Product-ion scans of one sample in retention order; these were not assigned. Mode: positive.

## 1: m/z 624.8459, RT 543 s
strong (>30%): 622.029
medium (5-30%): 158.962 216.923 226.954 477.992 540.007 558.012 558.495 623.033
weak (<5%): 200.947 208.964 247.936 331.956 352.897 393.966 413.979 415.969 455.991 475.999 479.001 539.922 621.865

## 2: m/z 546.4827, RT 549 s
strong (>30%): 546.489
medium (5-30%): 216.921 264.253 265.264 544.275
weak (<5%): 135.006 146.968 148.016 184.896 252.268 264.221 264.278 340.299 341.307 342.313 544.033

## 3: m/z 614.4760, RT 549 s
strong (>30%): 546.494 547.491
medium (5-30%): 200.952 216.924 226.949 270.984 547.321 548.495
weak (<5%): 158.954 220.094 284.277 352.901 544.272 546.294 546.357 547.374

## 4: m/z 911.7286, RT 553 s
strong (>30%): 909.715 911.728
medium (5-30%): 226.954 319.221 321.223 335.227 337.237 339.249 577.522 615.505 616.496 629.460 631.500 655.447 655.487 656.462 656.513 657.510 658.492 907.653 907.713 908.685

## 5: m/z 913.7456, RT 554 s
strong (>30%): 911.727 913.746
medium (5-30%): 319.228 320.242 333.205 335.217 337.232 338.239 615.487 629.476 655.486 656.480 657.428 657.505 658.512 659.523 909.717 910.614 910.695
weak (<5%): 317.206 613.485 616.494

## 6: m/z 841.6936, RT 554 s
strong (>30%): 226.951 559.422 839.614 839.674
medium (5-30%): 146.973 216.903 219.212 239.121 261.143 263.153 293.188 321.228 362.216 369.212 549.519 585.454 611.489 613.466

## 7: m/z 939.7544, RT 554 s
strong (>30%): 657.499 937.749 939.757
medium (5-30%): 226.950 252.874 319.225 321.235 335.216 337.217 641.512 642.538 655.378 655.478 657.416 658.505 667.215 894.633 935.687 935.753 936.735 937.541 937.661

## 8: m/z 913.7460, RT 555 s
strong (>30%): 911.729 913.749
medium (5-30%): 226.950 317.208 319.177 319.211 335.212 337.236 599.472 615.493 629.467 631.486 655.431 655.485 656.493 657.510 658.444 658.504 659.517 909.713 910.719
weak (<5%): 629.392

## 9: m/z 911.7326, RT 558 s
strong (>30%): 909.717 911.726
medium (5-30%): 226.945 319.223 333.177 333.210 335.224 337.241 613.495 615.484 615.525 629.457 631.474 655.497 656.464 656.488 657.495 658.508 907.649 908.576 908.674 909.644

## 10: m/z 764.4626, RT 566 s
strong (>30%): 158.963 226.949 560.494
medium (5-30%): 184.067 200.941 216.920 218.917 560.398 561.514 562.497
weak (<5%): 160.966 560.245 561.430

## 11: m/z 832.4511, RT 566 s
strong (>30%): 158.964 226.950
medium (5-30%): 294.937 560.495 561.496
weak (<5%): 216.918 218.917 227.953 336.926 420.879

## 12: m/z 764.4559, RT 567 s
strong (>30%): 158.963 226.953
medium (5-30%): 184.069 200.948 216.919 218.916 226.913 227.950 296.944 334.237 354.855 560.500 561.494
weak (<5%): 160.961 199.115 294.943 300.899 761.665

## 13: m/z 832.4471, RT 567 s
strong (>30%): 158.962 226.949
medium (5-30%): 200.951 216.920 218.916 227.952 294.933 352.897 362.931 560.497 561.504
weak (<5%): 140.072 158.898 226.868 228.955 292.967 336.856 355.904 394.884 490.885 560.255 562.503

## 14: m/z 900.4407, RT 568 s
strong (>30%): 226.950
medium (5-30%): 158.962 216.922 362.924 560.495 561.474 561.508
weak (<5%): 162.964 174.084 227.944 228.952 294.941 336.907 354.909 362.887 420.870 420.896 459.119 561.151 775.600 897.717 898.695

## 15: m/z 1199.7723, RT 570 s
strong (>30%): 1199.776
weak (<5%): 226.908 430.895 592.780 922.602 1197.744

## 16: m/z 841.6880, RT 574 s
strong (>30%): 226.952 839.666 841.677
medium (5-30%): 158.964 200.924 218.920 249.155 291.190 293.214 294.937 319.231 321.235 325.208 362.922 430.919 549.464 555.369 562.497 574.497 585.412 585.458 839.516

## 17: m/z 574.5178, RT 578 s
strong (>30%): 574.520
medium (5-30%): 200.948 216.920 336.929
weak (<5%): 135.003 165.927 226.955 298.216

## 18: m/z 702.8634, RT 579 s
strong (>30%): 226.950
medium (5-30%): 158.963 184.077 216.899 216.919 362.921 563.525 574.513
weak (<5%): 107.922 175.016 200.953 228.953 244.829 294.956 336.929 337.203 352.898 576.485 645.365 699.577 700.548 700.637

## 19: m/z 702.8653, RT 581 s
strong (>30%): 158.961 226.952
medium (5-30%): 184.069 200.951 294.938 362.929 645.368
weak (<5%): 132.990 135.012 184.042 208.898 227.932 430.902 563.535 574.522 575.509

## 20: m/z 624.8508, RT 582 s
strong (>30%): 216.921 226.951 622.032
medium (5-30%): 135.000 158.961 294.935 455.976 475.975 539.996 541.004 623.040
weak (<5%): 200.953 218.900 218.924 351.964 393.917 395.967 413.989 415.977 477.983 558.009 621.856

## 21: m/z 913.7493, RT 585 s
strong (>30%): 226.951 911.728 913.750
medium (5-30%): 158.964 200.950 216.920 218.921 227.944 321.241 335.226 337.232 339.250 352.903 404.910 615.489 655.503 657.423 657.507 658.502 909.702 910.719 911.550

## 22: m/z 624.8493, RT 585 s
strong (>30%): 226.949 622.031
medium (5-30%): 158.965 216.923 218.919 393.968 477.991 540.000 541.015 621.949 623.039
weak (<5%): 200.949 286.975 294.941 311.000 331.952 373.956 415.971 421.224 475.995 560.503 621.876

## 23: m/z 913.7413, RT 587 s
strong (>30%): 226.951 911.734 913.743
medium (5-30%): 158.963 200.953 216.921 319.227 335.219 337.225 339.248 352.888 362.923 420.887 430.904 575.489 615.428 615.498 629.483 655.490 656.479 657.500 910.732

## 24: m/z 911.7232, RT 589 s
strong (>30%): 226.947 911.736
medium (5-30%): 158.962 200.946 216.920 249.159 270.976 309.199 335.210 336.926 339.238 362.922 430.913 615.488 616.495 655.434 655.486 656.479 657.489 841.681 842.700 909.709

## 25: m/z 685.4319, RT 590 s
strong (>30%): 685.432

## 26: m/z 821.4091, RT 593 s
strong (>30%): 685.434 686.433
medium (5-30%): 226.949 687.448
weak (<5%): 153.140 158.959 184.036 209.023 216.918 218.920 234.947 295.944 336.913 340.026 354.889 482.960 615.486 685.174 685.254 685.295 686.296

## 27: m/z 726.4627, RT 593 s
strong (>30%): 685.433 686.438
medium (5-30%): 687.443

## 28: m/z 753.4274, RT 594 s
strong (>30%): 685.437 686.435
medium (5-30%): 158.965 200.953 216.920 218.911 226.946 686.368 687.435
weak (<5%): 212.936 216.830 343.235 411.882 412.852 495.242 610.410 685.128 685.303 686.316 688.412 727.489

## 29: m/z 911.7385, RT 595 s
strong (>30%): 911.732
medium (5-30%): 158.958 216.923 226.951 247.166 251.111 319.233 335.228 588.548 615.500 655.474 657.526 685.451 909.712
weak (<5%): 249.147 336.232 380.938 420.895 616.492 685.418 686.450 841.721

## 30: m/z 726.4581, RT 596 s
strong (>30%): 685.435 686.438
medium (5-30%): 588.532 687.443
weak (<5%): 589.537

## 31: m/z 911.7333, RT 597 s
strong (>30%): 911.729
medium (5-30%): 216.921 226.951 321.237 335.216 613.477 615.479 655.478 685.441 909.715
weak (<5%): 200.955 249.145 250.181 333.208 336.206 339.249 614.487 615.429 629.475 656.491 657.500 841.697

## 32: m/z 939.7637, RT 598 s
strong (>30%): 226.952 270.973 319.225 362.919 430.910 641.515 655.486 937.762
medium (5-30%): 158.966 200.941 258.904 268.932 273.097 321.243 326.893 335.215 336.932 363.920 642.510 656.488 935.593 937.620

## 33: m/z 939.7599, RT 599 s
strong (>30%): 226.951 937.753 939.770
medium (5-30%): 158.965 200.956 216.924 270.980 278.186 319.224 335.215 362.915 404.915 430.923 472.902 641.512 643.540 655.496 656.510 657.515 658.514 936.733 937.639

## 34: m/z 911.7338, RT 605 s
strong (>30%): 911.734
medium (5-30%): 226.949 335.215 362.929 613.487 615.484 655.496 909.720
weak (<5%): 158.964 200.953 310.940 319.217 333.201 627.461 631.476 655.423 656.470 656.508 657.500 657.524 841.699 909.664

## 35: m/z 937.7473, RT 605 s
strong (>30%): 226.950 937.751
medium (5-30%): 158.951 200.952 270.962 294.942 319.220 320.221 321.242 336.225 336.926 362.916 430.901 641.519 653.464 655.494 656.502 657.438 657.508 867.699 868.708 935.719

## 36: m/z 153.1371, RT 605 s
strong (>30%): 153.139
medium (5-30%): 125.108

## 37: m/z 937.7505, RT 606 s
strong (>30%): 226.952 937.746
medium (5-30%): 200.954 294.934 319.213 335.215 336.906 362.923 394.890 641.526 642.510 655.498 656.480 868.723 935.696 935.750
weak (<5%): 227.949 333.196 337.231 430.900 641.459 657.518

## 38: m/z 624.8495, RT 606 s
strong (>30%): 158.965 226.950 622.030
medium (5-30%): 200.954 216.924 218.920 331.940 415.971 477.945 478.001 540.007 558.016 623.029
weak (<5%): 158.920 270.982 285.941 311.297 352.960 393.899 393.971 455.970 622.939

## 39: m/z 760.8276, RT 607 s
strong (>30%): 216.924 226.952
medium (5-30%): 158.960 177.083 184.067 200.948 216.889 218.923 226.883 281.004 288.982 294.948 352.896 354.900 362.928 420.877 422.879 691.548
weak (<5%): 219.884 243.114 321.243

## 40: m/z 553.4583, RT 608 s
strong (>30%): 550.625 551.635
medium (5-30%): 158.963 216.921 226.949 296.307 296.338 298.344 459.129 550.560 553.454
weak (<5%): 225.102 283.010 551.504

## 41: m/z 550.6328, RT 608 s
strong (>30%): 550.627
medium (5-30%): 158.962 296.331 298.344
weak (<5%): 149.058 226.953 297.341 299.326

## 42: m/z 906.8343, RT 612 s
strong (>30%): 226.951 362.920 430.916
medium (5-30%): 158.963 216.923 294.941 333.204 335.211 498.895 839.641
weak (<5%): 337.106 397.078 435.182 437.876 553.458 599.513 613.515 624.455 629.449 655.406 702.848 904.681

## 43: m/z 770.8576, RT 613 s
strong (>30%): 226.950
medium (5-30%): 158.963 294.934 362.923 430.918
weak (<5%): 216.909 227.945 270.979 407.223 457.267 498.939 701.604

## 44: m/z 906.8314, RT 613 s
strong (>30%): 226.951 362.927
medium (5-30%): 158.967 200.946 226.894 294.938 319.218 329.193 333.216 430.903 498.907 629.486 634.845 655.496
weak (<5%): 136.130 216.925 218.926 300.890 335.206 430.796 566.896 903.711

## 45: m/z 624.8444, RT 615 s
strong (>30%): 622.032 623.035
medium (5-30%): 158.965 200.949 216.922 218.919 226.952 393.980 413.949 455.991 477.986 540.005 558.002
weak (<5%): 159.978 243.886 340.358 352.884 393.947 395.930 541.019 621.866 622.920

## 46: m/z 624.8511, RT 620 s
strong (>30%): 216.921 226.948 622.029
medium (5-30%): 158.966 218.919 352.893 455.992 540.003 558.015 621.958 623.035
weak (<5%): 289.934 294.943 355.269 373.976 413.974 475.978 477.980 541.021 623.173

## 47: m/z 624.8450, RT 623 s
strong (>30%): 226.949 622.030 623.029
medium (5-30%): 148.925 158.966 200.948 216.921 218.921 351.966 352.889 477.983 540.004
weak (<5%): 264.268 270.972 285.926 301.129 393.980 456.993 457.976 540.996 558.009 621.859

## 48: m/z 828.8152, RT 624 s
strong (>30%): 216.919 226.953
medium (5-30%): 158.963 200.949 218.891 218.918 270.976 333.191 352.896 362.930 420.878 422.883 430.897 488.866 490.870
weak (<5%): 219.920 252.979 285.035 294.926 690.610

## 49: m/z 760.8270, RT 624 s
strong (>30%): 216.924 226.947
medium (5-30%): 158.962 184.069 200.943 218.925 227.958 270.977 294.939 352.898 404.943 420.881
weak (<5%): 169.209 323.006 336.822 488.843 489.023

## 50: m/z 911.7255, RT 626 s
strong (>30%): 226.951 911.720
medium (5-30%): 106.970 158.959 200.945 227.955 270.977 333.199 335.197 335.232 336.220 336.914 364.930 472.897 615.474 629.426 629.486 631.487 640.564 655.488 909.603 909.726

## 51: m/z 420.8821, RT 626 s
strong (>30%): 146.980 216.922 221.053 226.948 321.133
medium (5-30%): 158.957 203.049 218.924 285.014 322.144 352.185 353.258 354.969 419.273

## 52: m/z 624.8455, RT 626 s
strong (>30%): 216.921 226.951 622.026
medium (5-30%): 158.963 200.951 218.922 269.240 285.958 294.927 296.326 353.974 393.946 415.970 421.228 477.999 534.600 539.993 540.998 558.025 621.916 622.993 623.046

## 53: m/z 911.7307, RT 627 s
strong (>30%): 226.952 909.706 911.738
medium (5-30%): 158.957 200.953 227.962 294.940 335.217 336.924 362.923 430.908 613.447 613.484 627.451 630.477 631.472 653.474 655.476 656.477 841.701 908.854 909.843

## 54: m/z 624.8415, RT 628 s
strong (>30%): 226.950 622.027 623.033
medium (5-30%): 158.922 158.960 200.951 216.923 226.873 270.970 393.978 413.972 455.963 476.004 477.975 539.961 540.009 541.007 557.985 621.896
weak (<5%): 218.913 241.940 296.329

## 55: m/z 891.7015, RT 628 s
strong (>30%): 226.950 317.201 891.698
medium (5-30%): 158.959 200.953 216.921 218.918 226.923 270.969 301.214 319.222 420.875 422.869 609.444 611.459 639.488 824.511 825.516 887.694 888.696 888.746 889.739

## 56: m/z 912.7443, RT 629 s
strong (>30%): 200.950 226.950 335.216 909.717 910.715 912.737
medium (5-30%): 158.945 158.966 319.216 333.206 336.215 337.207 362.921 434.906 613.469 627.451 629.490 630.483 653.462 655.497 656.486 657.500

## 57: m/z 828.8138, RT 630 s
strong (>30%): 216.924 226.950 352.894
medium (5-30%): 158.964 200.951 218.920 227.958 270.985 284.905 336.926 353.916 354.899 362.902 420.883 422.890

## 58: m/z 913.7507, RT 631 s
strong (>30%): 226.951 911.745 913.750
medium (5-30%): 158.965 200.952 227.959 270.980 319.226 335.156 335.223 336.924 337.155 366.951 420.887 434.947 437.875 627.452 631.485 657.486 772.611 909.703 910.709

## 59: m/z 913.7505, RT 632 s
strong (>30%): 911.727
medium (5-30%): 158.955 200.951 216.919 226.951 317.207 333.214 335.214 336.921 337.248 352.895 362.920 627.438 629.471 655.418 655.478 657.517 781.557 909.710 910.702 910.739 911.606

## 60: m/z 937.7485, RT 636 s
strong (>30%): 226.950 937.748
medium (5-30%): 135.002 158.961 200.952 270.967 333.123 337.244 362.911 404.921 420.877 430.908 474.949 566.876 641.533 653.445 655.473 657.512 867.654 933.721 935.637 935.736

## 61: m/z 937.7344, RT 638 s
strong (>30%): 226.949 935.736 937.734
medium (5-30%): 158.966 200.949 270.977 294.943 319.211 335.191 362.890 362.933 394.887 430.915 464.900 498.896 613.474 641.504 655.458 657.501 658.468 868.685 869.702

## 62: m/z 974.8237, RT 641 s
strong (>30%): 226.953 362.926 430.920
medium (5-30%): 207.080 216.925 294.942 362.849 362.889 430.854 431.904 498.906 563.990 566.888
weak (<5%): 158.943 158.960 338.000 432.045 432.825 569.962 836.566 910.761 972.814

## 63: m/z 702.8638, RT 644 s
strong (>30%): 226.951
medium (5-30%): 158.962 294.938 362.924
weak (<5%): 184.081 227.952 228.957

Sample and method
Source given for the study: animalia
Acquired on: maXis
Preparation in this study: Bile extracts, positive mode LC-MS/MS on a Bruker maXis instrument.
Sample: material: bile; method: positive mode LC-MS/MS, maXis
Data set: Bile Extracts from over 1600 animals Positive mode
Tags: Bile Acids, Animals, Bile Salts
